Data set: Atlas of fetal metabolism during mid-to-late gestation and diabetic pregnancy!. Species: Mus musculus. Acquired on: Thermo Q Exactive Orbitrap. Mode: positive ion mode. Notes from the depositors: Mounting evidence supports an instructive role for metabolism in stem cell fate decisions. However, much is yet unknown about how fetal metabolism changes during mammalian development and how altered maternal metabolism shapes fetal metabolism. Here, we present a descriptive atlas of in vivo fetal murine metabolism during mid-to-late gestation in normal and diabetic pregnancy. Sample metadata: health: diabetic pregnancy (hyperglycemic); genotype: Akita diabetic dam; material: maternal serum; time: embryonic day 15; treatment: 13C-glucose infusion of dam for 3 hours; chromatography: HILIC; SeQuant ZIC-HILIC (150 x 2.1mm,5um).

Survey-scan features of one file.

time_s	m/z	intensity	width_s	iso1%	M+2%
427	247.128	9.0e4	33	-	-
427	81.044	8.2e4	12	-	-
427	111.068	6.9e4	15	-	-
427	111.055	5.9e4	15	-	-
427	106.086	5.7e4	15	-	-
427	168.096	5.4e4	33	-	-
430	219.026	4.2e5	36	21	-
430	132.026	3.9e5	12	-	-
430	244.078	3.5e5	21	-	-
430	287.089	2.7e5	15	-	-
430	389.134	2.6e5	15	-	-
430	386.144	2.5e5	35	40	26
430	308.089	2.2e5	39	-	-
430	156.089	2.1e5	12	-	-
430	245.079	1.9e5	18	-	-
430	90.064	1.6e5	15	-	-
430	386.124	1.5e5	12	-	-
430	132.045	1.1e5	18	-	-
430	392.164	1.1e5	29	-	-
430	250.098	1.0e5	15	-	-
430	248.094	9.3e4	12	-	-
430	233.149	7.0e4	12	-	-
430	385.148	6.7e4	18	-	-
432	156.096	4.1e5	18	18	-
432	90.045	2.5e5	12	-	-
432	86.060	2.0e5	15	-	-
432	343.152	1.7e5	18	-	-
432	464.185	1.7e5	15	-	-
432	225.046	1.3e5	12	-	-
432	275.134	1.1e5	12	-	-
432	114.055	1.1e5	15	-	-
432	291.117	1.1e5	21	-	-
432	457.169	9.2e4	12	-	-
432	312.128	9.0e4	9	-	-
432	228.097	5.8e4	15	-	-
436	132.062	4.4e5	24	-	-
436	458.165	3.5e5	15	42	-
436	314.144	2.9e5	24	-	-
436	398.031	2.8e5	20	-	-
436	90.032	2.7e5	18	-	-
436	84.044	2.0e5	12	-	-
436	461.175	1.3e5	12	-	-
436	91.052	1.1e5	17	-	-
436	374.090	7.5e4	12	-	-
436	273.017	6.3e4	18	-	-
438	218.079	4.2e5	17	-	-
438	523.045	3.1e5	15	-	-
438	147.050	2.3e5	17	-	-
438	626.078	2.1e5	12	-	-
438	343.163	1.4e5	23	-	-
438	87.079	1.3e5	17	-	-
438	253.031	1.1e5	18	-	-
438	131.081	7.1e4	12	-	-
438	151.069	6.4e4	47	-	-
438	355.109	5.3e4	15	-	-
438	593.118	4.9e4	18	-	-
441	590.111	3.9e5	12	-	-
441	773.073	3.6e5	18	21	-
441	376.049	2.9e5	18	-	-
441	501.063	2.5e5	15	-	-
441	90.046	2.5e5	14	-	-
441	72.056	1.2e5	15	-	-
441	125.983	8.9e4	14	-	-
441	968.691	7.6e4	27	-	-
441	90.061	6.8e4	12	-	-
444	130.089	4.5e5	12	17	93
444	129.065	4.5e5	24	-	-
444	217.129	2.2e5	17	-	-
444	132.102	1.7e5	23	-	-
444	348.068	1.0e5	17	-	-
444	177.123	1.0e5	23	-	-
447	522.118	3.8e5	15	-	-
447	171.076	3.2e5	23	21	-
447	225.122	2.8e5	15	-	-
447	647.131	2.0e5	12	-	-
447	204.086	1.7e5	20	-	-
447	151.086	1.4e5	23	-	-
447	84.042	7.6e4	18	-	-
447	110.027	5.5e4	15	-	-
450	130.067	3.1e5	15	-	-
450	131.047	1.7e5	23	-	-
450	272.090	1.5e5	15	-	-
450	543.172	1.5e5	12	-	-
450	544.099	1.4e5	12	-	-
450	130.029	1.1e5	21	-	-
450	261.143	1.1e5	12	-	-
450	367.132	1.0e5	15	-	-
450	161.091	9.7e4	12	-	-
450	75.031	9.1e4	18	-	-
450	116.034	6.6e4	15	-	-
453	148.098	4.2e5	15	-	-
453	130.065	3.8e5	15	17	-
453	147.060	3.8e5	23	-	-
453	147.102	3.8e5	18	-	-
453	147.085	3.8e5	26	-	-
453	296.154	2.5e5	15	28	-
453	315.126	2.2e5	12	-	-
453	185.031	2.2e5	12	-	-
453	515.186	2.0e5	23	52	-
453	307.112	1.5e5	21	-	-
453	136.021	8.9e4	21	-	-
453	150.135	8.7e4	21	-	-
453	338.154	8.1e4	21	-	-
456	358.162	4.1e5	24	24	-
456	155.042	3.0e5	15	-	-
456	130.011	2.6e5	26	-	-
456	173.091	2.0e5	18	-	-
456	160.108	1.6e5	12	-	-
456	521.206	1.0e5	23	-	-
456	234.076	8.9e4	15	-	-
456	762.240	8.4e4	15	-	-
456	517.193	7.9e4	18	-	-
456	278.123	5.8e4	18	-	-
456	87.056	5.0e4	21	-	-
456	119.089	3.7e4	18	-	-
459	363.149	3.1e5	12	-	-
459	295.112	2.7e5	18	-	-
459	268.101	2.6e5	21	23	-
459	264.052	9.9e4	18	-	-
459	274.121	4.8e4	12	-	-
462	208.117	3.1e5	24	-	-
462	456.057	2.7e5	21	-	-
462	477.112	2.5e5	21	-	-
462	463.096	1.6e5	12	-	-
462	163.071	1.2e5	15	-	-
462	122.081	6.3e4	18	-	-
462	269.114	5.6e4	15	-	-
465	517.126	4.0e5	21	-	-
465	143.118	3.5e5	21	-	-
465	265.022	3.0e5	21	-	-
465	292.113	2.3e5	12	-	-
465	189.086	1.9e5	15	-	-
465	547.117	1.4e5	15	-	-
465	222.107	1.1e5	15	-	-
465	214.137	6.2e4	21	-	-
465	215.093	4.5e4	12	-	-
468	514.116	2.0e5	21	-	-
468	420.091	1.8e5	9	-	-
468	172.060	1.8e5	15	-	-
468	464.081	1.5e5	12	-	-
468	326.107	1.2e5	17	-	-
468	421.075	1.2e5	12	-	-
468	360.149	8.1e4	12	-	-
468	266.122	7.8e4	15	-	-
468	346.019	7.7e4	18	-	-
468	126.091	6.7e4	15	-	-
471	618.110	3.7e5	18	26	-
471	331.545	3.1e5	15	-	-
471	308.090	2.8e5	72	-	-
471	330.963	2.8e5	12	-	-
471	256.057	2.2e5	15	-	-
471	293.138	1.8e5	22	-	-
471	291.084	1.6e5	21	-	-
471	271.569	1.5e5	21	-	-
471	140.000	9.8e4	15	-	-
471	193.080	9.1e4	15	-	-
471	595.058	7.5e4	12	-	-
474	102.054	4.2e5	15	-	-
474	293.030	3.7e5	18	-	-
474	339.034	3.6e5	18	-	-
474	287.054	3.4e5	15	-	-
474	376.063	3.3e5	18	-	-
474	82.760	3.2e5	18	-	-
474	293.055	3.1e5	18	-	-
474	175.031	2.9e5	15	-	-
474	293.023	2.2e5	21	-	-
474	247.091	2.2e5	24	-	-
474	73.564	2.1e5	12	-	-
474	328.081	1.8e5	18	-	-
474	393.044	1.7e5	15	-	-
474	73.452	1.6e5	15	-	-
474	166.025	1.5e5	18	-	-
474	348.070	1.3e5	12	-	-
474	391.101	1.3e5	15	-	-
474	139.017	1.2e5	18	-	-
474	256.164	1.2e5	75	-	-
474	175.071	8.5e4	24	-	-
474	172.116	7.0e4	123	-	-
474	599.946	6.4e4	21	-	-
474	383.216	5.1e4	49	-	-
477	331.070	4.0e5	15	-	-
477	406.075	4.0e5	15	-	-
477	331.082	3.6e5	15	-	-
477	331.011	2.7e5	18	-	-
477	331.125	2.6e5	18	-	-
477	810.120	2.5e5	12	-	-
477	323.054	2.4e5	12	-	-
477	811.120	2.4e5	9	-	-
477	330.877	2.0e5	19	-	-
477	125.985	1.5e5	15	-	-
477	829.095	1.3e5	12	-	-
477	71.789	1.3e5	12	-	-
477	114.055	1.2e5	24	-	-
477	132.061	9.6e4	12	-	-
477	97.991	8.9e4	12	-	-
477	294.063	7.0e4	27	-	-
477	820.108	6.5e4	12	-	-
477	88.039	6.2e4	19	-	-
477	128.000	5.7e4	12	-	-
480	420.108	4.2e5	12	27	-
